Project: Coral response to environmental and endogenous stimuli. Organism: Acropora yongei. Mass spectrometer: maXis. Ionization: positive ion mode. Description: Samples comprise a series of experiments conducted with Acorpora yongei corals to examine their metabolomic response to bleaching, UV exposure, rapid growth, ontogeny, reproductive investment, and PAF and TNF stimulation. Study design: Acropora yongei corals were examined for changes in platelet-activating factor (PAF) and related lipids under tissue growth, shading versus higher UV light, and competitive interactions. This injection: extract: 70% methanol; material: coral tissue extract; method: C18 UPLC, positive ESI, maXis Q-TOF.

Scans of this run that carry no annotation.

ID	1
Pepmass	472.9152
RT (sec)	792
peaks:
135.0018	0.253
158.9615	0.502
162.9412	0.229
172.0948	0.245
174.9523	0.445
200.9526	1.000
226.9544	0.237
279.1236	0.273
471.2537	0.261
471.3288	0.249

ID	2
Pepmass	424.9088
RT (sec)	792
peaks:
90.9781	0.180
106.9499	0.110
144.9314	0.106
158.9622	0.121
196.9294	0.146
220.9376	1.000
226.9553	0.117
260.8999	0.104
288.9198	0.104
358.2419	0.114

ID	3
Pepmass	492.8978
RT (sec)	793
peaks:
114.0980	0.119
162.9182	0.121
194.9430	0.162
220.9356	1.000
236.9323	0.137
238.9430	0.193
288.9233	0.682
298.8991	0.121
384.8714	0.152
486.8729	0.114

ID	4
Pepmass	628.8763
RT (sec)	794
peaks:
123.0420	0.143
158.9644	0.190
181.0829	0.137
220.9343	0.224
226.9516	0.496
288.9225	1.000
289.9176	0.127
356.9131	0.268
374.0749	0.131
611.3007	0.156

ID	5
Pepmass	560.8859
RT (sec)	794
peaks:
158.9650	0.349
220.9352	0.510
221.9373	0.294
222.9405	0.187
226.9516	0.401
262.9270	0.257
288.9244	1.000
289.9273	0.308
407.0257	0.190
496.8305	0.231

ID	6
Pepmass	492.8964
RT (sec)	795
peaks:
158.9651	0.260
168.9393	0.167
220.9353	1.000
222.9330	0.164
226.9523	0.167
230.9236	0.162
288.9241	0.490
318.8922	0.205
335.1689	0.170
354.9448	0.203

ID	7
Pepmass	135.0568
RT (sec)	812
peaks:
91.0539	0.142
103.0528	0.115
106.0658	0.180
116.9341	0.139
118.0645	0.186
120.0821	0.349
121.0894	1.000
122.0901	0.145
123.0463	0.095

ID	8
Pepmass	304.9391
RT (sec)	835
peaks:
142.0254	0.152
155.0372	0.140
180.9196	0.155
187.0553	0.152
227.8863	0.522
245.8955	0.155
247.8911	0.177
263.9060	1.000
263.9348	0.147
268.9146	0.238

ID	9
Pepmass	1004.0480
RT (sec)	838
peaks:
355.2568	0.091
710.1445	0.164
749.7518	0.099
825.6073	0.094
838.2469	0.136
943.9886	1.000
944.1350	0.181
945.0131	0.184
946.0010	0.133
948.4571	0.091
